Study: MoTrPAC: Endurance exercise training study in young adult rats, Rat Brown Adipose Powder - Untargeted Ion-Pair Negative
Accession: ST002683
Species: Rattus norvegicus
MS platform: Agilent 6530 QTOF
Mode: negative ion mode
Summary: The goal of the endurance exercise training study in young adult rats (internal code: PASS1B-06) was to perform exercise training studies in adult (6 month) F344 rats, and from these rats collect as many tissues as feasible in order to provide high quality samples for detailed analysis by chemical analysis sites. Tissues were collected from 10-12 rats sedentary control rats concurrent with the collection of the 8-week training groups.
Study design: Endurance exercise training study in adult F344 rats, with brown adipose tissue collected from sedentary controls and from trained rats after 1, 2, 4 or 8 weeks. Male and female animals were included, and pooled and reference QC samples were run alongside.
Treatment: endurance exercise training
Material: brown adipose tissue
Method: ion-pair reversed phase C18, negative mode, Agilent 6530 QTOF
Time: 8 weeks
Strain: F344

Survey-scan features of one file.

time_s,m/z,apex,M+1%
657,623.924,2.5e3,-
657,789.451,2.3e3,-
657,1045.956,2.2e3,-
658,1068.903,9.0e3,38
658,885.111,7.3e3,53
658,1042.949,3.5e3,63
658,1159.043,2.6e3,28
658,771.946,2.5e3,-
658,587.979,2.2e3,-
659,652.047,8.2e3,24
659,1069.904,3.1e3,-
659,217.003,2.5e3,-
660,528.973,9.8e3,27
660,835.041,7.4e3,23
660,618.923,2.7e3,-
661,590.929,6.2e3,-
661,549.952,3.9e3,18
662,621.899,1.1e4,18
662,1087.879,5.8e3,45
662,739.202,5.6e3,33
662,748.115,3.1e3,-
663,1078.929,8.3e3,32
663,1109.861,2.5e3,47
664,1100.911,4.5e3,42
664,643.879,3.1e3,-
664,824.180,2.3e3,42
665,634.930,6.3e3,19
665,719.907,6.0e3,15
665,697.926,2.8e3,-
666,1122.892,2.6e3,-
667,804.884,3.8e3,25
667,889.862,3.2e3,20
668,772.179,2.7e3,56
669,462.192,6.8e3,29
670,749.925,1.1e4,38
670,771.907,2.5e3,31
670,974.839,2.2e3,-
671,187.007,3.5e3,-
671,486.876,2.4e3,-
671,571.854,2.3e3,-
672,161.914,4.3e3,-
672,128.950,2.2e3,-
673,132.924,1.2e4,-
673,115.921,8.5e3,-
673,194.989,5.8e3,-
673,395.150,5.3e3,29
673,822.126,4.7e3,78
673,241.011,3.7e3,-
673,126.989,3.2e3,-
673,792.174,2.8e3,42
673,656.831,2.3e3,-
673,379.298,2.2e3,34
674,951.134,1.1e4,54
674,100.934,8.6e3,-
674,1042.222,5.1e3,44
674,62.988,4.3e3,-
674,116.929,3.6e3,-
675,1146.068,8.0e3,41
675,945.132,4.0e3,39
675,116.928,4.0e3,-
676,63.993,5.9e3,-
677,1159.103,6.1e3,49
677,561.541,4.9e3,47
678,1072.678,1.0e4,-
678,1097.633,8.6e3,70
678,546.075,6.0e3,48
678,226.995,3.2e3,-
678,1108.624,3.0e3,174
678,1129.091,2.9e3,36
678,563.044,2.2e3,46
679,1093.659,1.1e4,35
679,1104.148,5.3e3,89
679,207.012,2.5e3,-
679,1115.642,2.3e3,47
681,59.014,1.2e4,7
681,940.619,7.8e3,78
681,951.610,3.7e3,37
682,1014.150,6.5e3,44
682,382.550,4.8e3,47
683,852.139,8.2e3,31
683,1182.633,6.3e3,74
683,1171.642,5.5e3,90
683,999.317,4.8e3,43
683,1193.622,3.9e3,112
683,867.045,3.0e3,-
683,889.026,2.8e3,35
683,957.269,2.2e3,40
684,798.091,2.5e3,-
684,886.060,2.4e3,-
684,799.080,2.3e3,-
686,1064.999,6.3e3,34
686,1149.974,4.8e3,25
687,399.322,6.0e3,-
688,402.297,6.4e3,24
688,339.300,3.2e3,-
689,549.169,2.7e3,-
690,937.056,7.1e3,29
690,852.090,6.9e3,32
690,915.075,6.2e3,32
690,1022.034,4.5e3,29
690,432.181,3.3e3,16
690,1107.013,2.6e3,34
690,1191.990,2.4e3,-
691,1055.346,2.8e3,56
691,780.121,2.6e3,-
692,366.265,9.1e3,31
692,404.149,2.8e3,-
694,637.287,4.0e3,34
695,818.011,5.0e3,62
695,866.157,4.7e3,47
699,1122.187,1.0e4,41
699,1166.149,2.9e3,33
699,560.591,2.5e3,54
699,343.260,2.5e3,-
700,1144.169,4.9e3,47
701,477.184,7.8e3,19
701,168.990,7.7e3,-
704,784.149,1.1e4,36
706,756.184,4.3e3,28
706,465.228,2.3e3,-
709,725.118,7.9e3,44
710,339.302,1.1e4,21
710,259.002,2.8e3,-
710,485.334,2.2e3,30
712,486.876,7.6e3,-
712,316.921,6.9e3,-
714,244.986,5.9e3,-
714,180.990,3.1e3,-
715,346.055,2.5e3,-
716,911.764,4.8e3,-
718,741.809,5.9e3,-
718,826.787,5.8e3,-
718,276.992,2.2e3,-
719,571.854,6.9e3,-
719,401.899,6.7e3,-
719,343.260,4.3e3,-
720,357.312,3.6e3,22
722,1166.697,2.4e3,-
723,656.831,6.6e3,-
723,996.742,4.1e3,-
724,1081.720,3.6e3,-
726,141.018,3.8e3,-
726,820.770,3.8e3,-
726,143.992,3.6e3,-
726,905.746,3.6e3,-
726,305.022,2.8e3,-
727,432.272,6.3e3,30
727,463.017,5.0e3,-
727,465.989,3.6e3,-
728,299.008,7.0e3,8
728,735.792,4.1e3,-
728,301.982,3.6e3,-
728,770.199,3.1e3,31
728,1069.684,2.2e3,-
729,219.979,7.8e3,-
729,381.011,5.8e3,19
729,374.994,5.0e3,-
729,377.968,3.7e3,-
729,457.001,2.8e3,-
729,459.972,2.4e3,-
729,474.843,2.3e3,-
730,310.905,6.1e3,-
730,222.953,5.4e3,-
730,858.132,4.7e3,47
730,383.985,4.2e3,-
730,480.860,3.9e3,-
730,729.775,3.1e3,-
731,899.729,2.2e3,-
732,644.798,3.4e3,-
732,814.753,2.9e3,-
732,559.820,2.8e3,-
733,984.709,2.6e3,-
734,395.883,6.6e3,-
734,650.815,4.6e3,-
735,389.241,5.0e3,28
736,565.838,5.1e3,-
736,119.036,2.5e3,-
737,430.329,3.7e3,-
737,848.149,3.4e3,28
737,427.355,2.3e3,23
738,386.231,2.2e3,-
740,276.993,2.5e3,-
742,210.151,7.9e3,18
742,408.057,4.7e3,-
742,990.725,2.8e3,-
742,1075.702,2.4e3,-
743,463.025,2.9e3,-
743,311.124,2.3e3,-
744,1160.679,2.3e3,-
747,872.148,3.9e3,-
748,414.262,1.2e4,25
748,924.127,3.1e3,31
748,1009.104,2.8e3,-
748,839.150,2.3e3,-
748,748.153,2.2e3,-
755,294.985,2.8e3,-
758,481.018,2.3e3,51
759,512.269,6.3e3,34
760,454.050,3.2e3,-
760,484.376,2.4e3,-
760,595.032,2.2e3,-
761,463.024,2.9e3,35
761,274.112,2.7e3,-
762,495.030,2.6e3,-
762,405.019,2.6e3,-
762,431.021,2.3e3,-
762,457.028,2.3e3,-
763,307.001,2.3e3,-
763,443.023,2.2e3,-
764,423.010,3.2e3,31
766,433.011,2.5e3,-
767,669.034,2.2e3,-
768,437.022,3.2e3,-
768,387.024,2.6e3,-
769,451.025,2.8e3,-
769,373.011,2.3e3,-
769,417.017,2.2e3,-
770,469.026,3.7e3,-
770,479.034,3.0e3,-
771,864.181,1.0e4,35
771,886.162,3.1e3,-
771,391.005,2.6e3,-
771,475.022,2.3e3,-
772,467.021,2.8e3,-
772,505.021,2.6e3,-
772,563.032,2.4e3,-
772,401.008,2.3e3,-
773,473.015,2.7e3,-
773,425.338,2.3e3,-
773,433.020,2.2e3,-
774,499.019,2.9e3,52
774,561.035,2.7e3,-
774,569.037,2.5e3,-
774,400.245,2.5e3,-
774,559.030,2.4e3,-
774,405.012,2.3e3,-
774,503.024,2.3e3,-
775,479.024,2.7e3,-
775,523.029,2.2e3,-
776,721.032,2.5e3,-
776,419.020,2.2e3,-
777,401.337,3.2e3,-
777,493.022,2.8e3,-
777,729.032,2.3e3,-
778,441.008,2.8e3,-
778,639.033,2.7e3,-
778,463.018,2.5e3,-
778,589.033,2.5e3,-
778,603.032,2.4e3,-
779,440.225,2.7e3,-
779,499.024,2.6e3,-
779,349.239,2.5e3,-
780,558.328,6.1e3,-
780,428.277,4.3e3,-
780,551.033,3.0e3,-
780,467.014,3.0e3,-
780,555.353,2.8e3,-
780,537.030,2.6e3,-
781,507.029,2.4e3,-
782,455.016,3.8e3,-
782,655.036,2.8e3,-
782,525.030,2.4e3,-
783,693.031,3.0e3,-
783,549.028,2.9e3,-
784,567.026,2.9e3,-
784,497.027,2.8e3,-
784,535.022,2.7e3,-
784,451.015,2.4e3,-
784,795.038,2.4e3,-
784,461.018,2.2e3,-
785,563.026,3.8e3,48
785,487.021,3.6e3,-
785,745.025,2.9e3,-
785,343.260,2.6e3,-
785,489.019,2.4e3,-
786,143.108,4.6e3,-
786,519.024,4.4e3,38
786,401.338,3.5e3,-
786,701.032,3.3e3,-
786,509.021,2.8e3,-
786,332.183,2.7e3,-
786,453.013,2.5e3,-
786,445.009,2.3e3,-
787,385.271,5.7e3,-
787,473.010,3.8e3,-
787,408.999,2.2e3,-
787,867.044,2.2e3,-
788,251.096,7.7e3,-
788,561.025,4.0e3,-
788,635.035,3.6e3,-
788,541.026,3.5e3,39
788,599.029,3.3e3,-
788,603.036,3.2e3,-
788,559.029,3.2e3,-
788,717.043,2.9e3,55
788,821.044,2.5e3,-
789,565.027,3.7e3,-
789,551.027,3.6e3,53
789,625.035,3.5e3,-
789,507.010,3.2e3,-
789,497.021,2.8e3,-
790,529.029,3.2e3,56
790,501.022,3.2e3,-
790,575.027,3.1e3,-
790,485.015,2.7e3,-
790,375.179,2.6e3,-
790,558.328,2.3e3,-
790,419.012,2.2e3,-
790,439.016,2.2e3,-
790,582.027,2.2e3,-
791,378.153,4.6e3,-
791,597.028,3.9e3,-
791,491.010,3.1e3,-
791,463.010,2.7e3,-
791,481.020,2.6e3,-
791,465.017,2.6e3,-
791,849.049,2.5e3,-
791,236.105,2.3e3,-
791,875.045,2.2e3,-
792,759.033,4.1e3,-
792,571.032,3.3e3,-
792,779.044,3.3e3,45
792,699.034,3.3e3,-
792,684.041,2.4e3,-
792,556.021,2.3e3,-
792,459.011,2.3e3,-
792,600.026,2.2e3,-
793,611.031,4.6e3,-
793,533.027,3.6e3,-
793,573.031,3.2e3,-
793,801.052,2.7e3,-
794,653.033,4.6e3,-
794,647.036,4.5e3,-
794,623.032,3.8e3,-
794,469.016,2.9e3,-
794,793.041,2.6e3,-
795,801.040,3.4e3,-
795,807.043,3.2e3,-
795,517.019,3.2e3,-
795,557.030,3.1e3,-
795,716.051,2.3e3,-
796,649.032,3.9e3,-
796,484.252,3.5e3,-
796,525.027,2.7e3,-
796,598.033,2.5e3,-
796,588.026,2.4e3,-
797,483.018,3.1e3,-
797,475.005,2.8e3,-
797,936.236,2.7e3,-
797,656.056,2.6e3,-
797,437.008,2.3e3,-
798,591.028,4.2e3,60
798,611.035,4.1e3,-
798,771.039,4.0e3,-
798,511.014,3.6e3,42
798,471.007,2.7e3,-
798,624.037,2.6e3,-
798,562.026,2.3e3,-
798,758.042,2.3e3,-
798,578.031,2.3e3,-
799,609.028,5.1e3,-
799,729.037,4.1e3,-
799,531.021,4.0e3,-
799,688.042,2.8e3,-
799,704.038,2.6e3,-
799,475.015,2.5e3,-
800,613.027,5.5e3,47
800,545.027,3.4e3,-
800,487.014,3.3e3,-
800,855.054,3.1e3,-
800,863.058,2.8e3,-
800,841.049,2.6e3,-
800,596.028,2.3e3,-
801,577.025,4.3e3,-
801,743.039,4.0e3,-
801,527.014,3.4e3,-
801,489.010,2.8e3,-
801,612.030,2.7e3,-
801,847.057,2.6e3,-
801,831.047,2.6e3,-
801,871.059,2.3e3,-
801,750.047,2.2e3,-
801,722.037,2.2e3,-
802,569.023,6.1e3,38
802,675.035,5.6e3,-
802,641.032,5.3e3,-
802,719.041,4.7e3,-
802,639.035,4.6e3,-
802,547.016,4.5e3,-
802,537.019,4.4e3,-
802,549.019,4.4e3,-
802,781.047,3.7e3,53
802,529.019,3.4e3,-
802,491.009,3.3e3,-
802,837.052,3.2e3,-
802,508.252,3.1e3,-
802,746.045,2.6e3,-
802,493.009,2.5e3,-
802,644.038,2.4e3,-
803,755.045,4.5e3,-
